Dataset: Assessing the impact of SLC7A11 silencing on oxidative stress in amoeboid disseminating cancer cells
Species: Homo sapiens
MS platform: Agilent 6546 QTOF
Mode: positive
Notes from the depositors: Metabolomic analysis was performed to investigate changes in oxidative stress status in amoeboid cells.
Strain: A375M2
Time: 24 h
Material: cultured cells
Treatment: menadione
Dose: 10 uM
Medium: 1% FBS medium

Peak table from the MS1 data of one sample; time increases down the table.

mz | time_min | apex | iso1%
214.926 | 5.70 | 1.4e4 | -
405.025 | 5.70 | 7.8e3 | -
291.011 | 5.70 | 6.7e3 | -
152.036 | 5.72 | 2.6e4 | 6
449.001 | 5.72 | 1.1e4 | -
502.925 | 5.72 | 9.1e3 | -
470.992 | 5.72 | 8.4e3 | -
449.013 | 5.74 | 7.9e3 | -
395.989 | 5.80 | 7.1e3 | -
121.064 | 5.82 | 2.1e4 | 15
198.939 | 5.84 | 2.3e4 | -
136.082 | 5.84 | 2.1e4 | -
105.044 | 5.84 | 1.5e4 | -
118.064 | 5.84 | 1.2e4 | -
218.888 | 5.84 | 8.5e3 | -
204.062 | 5.85 | 7.2e3 | -
137.078 | 5.87 | 2.7e4 | 10
103.053 | 5.87 | 1.1e4 | -
363.091 | 5.90 | 1.5e4 | 13
183.083 | 5.90 | 7.9e3 | -
341.108 | 5.90 | 7.4e3 | -
202.923 | 5.92 | 1.2e4 | -
252.142 | 5.92 | 1.0e4 | -
182.089 | 5.92 | 6.2e3 | -
107.048 | 5.94 | 1.6e4 | -
372.869 | 5.94 | 8.8e3 | -
147.043 | 5.95 | 3.6e4 | -
102.054 | 5.95 | 1.3e4 | -
137.059 | 5.95 | 1.0e4 | -
127.086 | 5.95 | 9.3e3 | -
352.933 | 5.95 | 6.6e3 | -
245.049 | 5.97 | 9.1e3 | -
590.957 | 5.97 | 7.0e3 | -
100.038 | 5.99 | 6.3e3 | -
406.943 | 6.00 | 2.0e4 | -
215.015 | 6.00 | 1.6e4 | -
109.064 | 6.00 | 1.1e4 | -
428.924 | 6.00 | 8.0e3 | -
396.893 | 6.00 | 8.0e3 | -
236.997 | 6.00 | 6.2e3 | -
414.995 | 6.02 | 2.2e4 | 16
566.842 | 6.02 | 1.3e4 | -
215.101 | 6.02 | 1.1e4 | -
239.032 | 6.02 | 9.4e3 | -
436.976 | 6.02 | 7.7e3 | -
173.091 | 6.02 | 5.8e3 | -
444.889 | 6.02 | 5.5e3 | -
452.942 | 6.02 | 5.5e3 | -
226.127 | 6.10 | 8.8e3 | -
588.821 | 6.12 | 8.6e3 | -
183.111 | 6.14 | 7.2e3 | -
610.804 | 6.14 | 7.1e3 | -
236.898 | 6.15 | 3.0e4 | -
116.940 | 6.15 | 2.3e4 | -
214.926 | 6.15 | 1.4e4 | -
412.860 | 6.17 | 2.4e4 | -
180.929 | 6.19 | 1.6e4 | -
254.185 | 6.19 | 1.2e4 | -
604.789 | 6.19 | 8.2e3 | -
282.891 | 6.19 | 5.5e3 | -
298.868 | 6.20 | 1.1e4 | -
117.930 | 6.20 | 9.8e3 | -
450.809 | 6.20 | 6.5e3 | -
456.825 | 6.20 | 6.5e3 | -
197.127 | 6.22 | 1.6e4 | 16
258.880 | 6.22 | 6.8e3 | -
398.873 | 6.25 | 5.8e3 | -
396.889 | 6.29 | 7.4e3 | -
396.894 | 6.30 | 7.0e3 | -
252.864 | 6.34 | 5.8e3 | -
343.959 | 6.37 | 1.3e4 | -
418.875 | 6.39 | 5.7e3 | -
370.889 | 6.42 | 7.5e3 | -
721.911 | 6.42 | 7.0e3 | -
156.980 | 6.44 | 8.2e3 | -
354.923 | 6.44 | 6.4e3 | -
332.943 | 6.52 | 1.5e4 | -
126.935 | 6.52 | 7.9e3 | -
158.153 | 6.54 | 7.2e3 | -
196.915 | 6.57 | 9.2e3 | -
567.928 | 6.57 | 6.5e3 | -
529.984 | 6.62 | 8.0e3 | -
328.269 | 6.64 | 8.5e3 | -
127.072 | 6.64 | 6.2e3 | -
112.050 | 6.65 | 1.5e4 | -
237.083 | 6.65 | 1.4e4 | 19
271.125 | 6.65 | 1.2e4 | -
465.204 | 6.65 | 1.1e4 | -
545.946 | 6.65 | 1.0e4 | -
664.113 | 6.65 | 9.4e3 | -
123.053 | 6.65 | 9.4e3 | -
254.185 | 6.67 | 1.4e4 | -
314.205 | 6.67 | 8.8e3 | -
445.006 | 6.69 | 1.5e4 | 19
371.226 | 6.69 | 8.7e3 | -
151.047 | 6.69 | 6.5e3 | -
275.059 | 6.69 | 6.1e3 | -
170.080 | 6.70 | 3.6e4 | 10
124.075 | 6.70 | 2.2e4 | -
213.085 | 6.70 | 1.6e4 | -
157.096 | 6.70 | 1.4e4 | -
167.080 | 6.70 | 1.2e4 | -
112.038 | 6.70 | 9.1e3 | -
257.101 | 6.72 | 2.0e4 | -
210.104 | 6.72 | 1.5e4 | -
699.941 | 6.72 | 8.1e3 | 27
529.997 | 6.72 | 6.3e3 | -
202.179 | 6.74 | 2.8e4 | 13
254.112 | 6.74 | 2.2e4 | -
313.221 | 6.74 | 1.1e4 | -
138.065 | 6.74 | 7.5e3 | -
228.122 | 6.74 | 7.3e3 | -
124.036 | 6.74 | 6.9e3 | -
102.090 | 6.74 | 5.7e3 | -
310.074 | 6.75 | 3.4e4 | -
211.096 | 6.75 | 1.7e4 | -
523.979 | 6.75 | 1.2e4 | 19
779.124 | 6.75 | 8.3e3 | -
258.107 | 6.75 | 8.0e3 | -
817.062 | 6.75 | 6.4e3 | 28
472.045 | 6.75 | 5.9e3 | -
795.100 | 6.75 | 5.6e3 | -
310.091 | 6.75 | 5.5e3 | -
277.078 | 6.77 | 3.5e4 | 17
661.994 | 6.77 | 1.9e4 | 22
757.147 | 6.77 | 1.7e4 | -
587.199 | 6.77 | 1.3e4 | -
424.099 | 6.77 | 1.0e4 | -
136.038 | 6.77 | 9.6e3 | -
280.089 | 6.77 | 7.6e3 | -
227.132 | 6.77 | 6.3e3 | -
581.184 | 6.79 | 2.5e4 | 31
316.098 | 6.79 | 6.6e3 | -
259.072 | 6.79 | 6.3e3 | -
346.010 | 6.80 | 2.6e4 | 12
241.116 | 6.80 | 1.6e4 | -
441.163 | 6.80 | 1.0e4 | -
291.118 | 6.80 | 7.1e3 | -
213.067 | 6.80 | 6.5e3 | -
367.992 | 6.80 | 6.2e3 | -
115.122 | 6.82 | 1.8e4 | -
284.226 | 6.82 | 6.4e3 | -
141.137 | 6.82 | 5.9e3 | -
266.184 | 6.82 | 5.5e3 | -
127.086 | 6.84 | 8.1e3 | -
193.096 | 6.87 | 2.5e4 | 10
241.153 | 6.87 | 1.5e4 | -
258.059 | 6.87 | 8.6e3 | -
173.091 | 6.87 | 7.3e3 | -
109.050 | 6.87 | 5.6e3 | -
279.093 | 6.89 | 3.3e4 | -
535.984 | 6.89 | 2.5e4 | 15
322.075 | 6.89 | 2.4e4 | 15
119.034 | 6.89 | 1.6e4 | -
360.022 | 6.89 | 1.5e4 | -
194.043 | 6.89 | 1.3e4 | -
370.101 | 6.89 | 1.2e4 | 19
366.038 | 6.89 | 1.1e4 | -
304.064 | 6.89 | 8.5e3 | -
615.168 | 6.89 | 8.5e3 | -
631.136 | 6.89 | 8.2e3 | -
557.965 | 6.89 | 7.9e3 | -
212.054 | 6.89 | 7.8e3 | -
187.106 | 6.89 | 7.6e3 | -
286.054 | 6.89 | 6.9e3 | -
541.999 | 6.89 | 6.7e3 | -
520.007 | 6.89 | 6.3e3 | -
233.111 | 6.89 | 6.2e3 | -
711.948 | 6.89 | 5.9e3 | -
240.048 | 6.89 | 5.7e3 | -
257.123 | 6.89 | 5.6e3 | -
313.148 | 6.89 | 5.5e3 | -
102.054 | 6.90 | 1.1e4 | -
134.026 | 6.90 | 1.1e4 | -
284.123 | 6.90 | 8.0e3 | -
503.148 | 6.90 | 7.0e3 | -
573.930 | 6.90 | 6.5e3 | -
314.180 | 6.90 | 6.5e3 | -
807.100 | 6.90 | 6.2e3 | -
179.080 | 6.90 | 5.5e3 | -
121.064 | 6.92 | 3.4e4 | 17
237.132 | 6.92 | 2.1e4 | 19
137.059 | 6.92 | 1.9e4 | -
107.048 | 6.92 | 1.8e4 | -
327.078 | 6.92 | 1.8e4 | -
105.044 | 6.92 | 1.7e4 | -
118.064 | 6.92 | 1.6e4 | -
103.053 | 6.92 | 1.4e4 | -
285.104 | 6.92 | 1.4e4 | -
110.974 | 6.92 | 1.2e4 | -
395.989 | 6.92 | 1.0e4 | -
108.054 | 6.92 | 9.8e3 | -
111.054 | 6.92 | 8.6e3 | -
138.969 | 6.92 | 6.6e3 | -
117.056 | 6.92 | 6.5e3 | -
370.889 | 6.92 | 5.9e3 | -
164.081 | 6.94 | 1.4e4 | -
156.980 | 6.94 | 1.4e4 | -
332.943 | 6.94 | 1.2e4 | -
323.130 | 6.94 | 1.1e4 | -
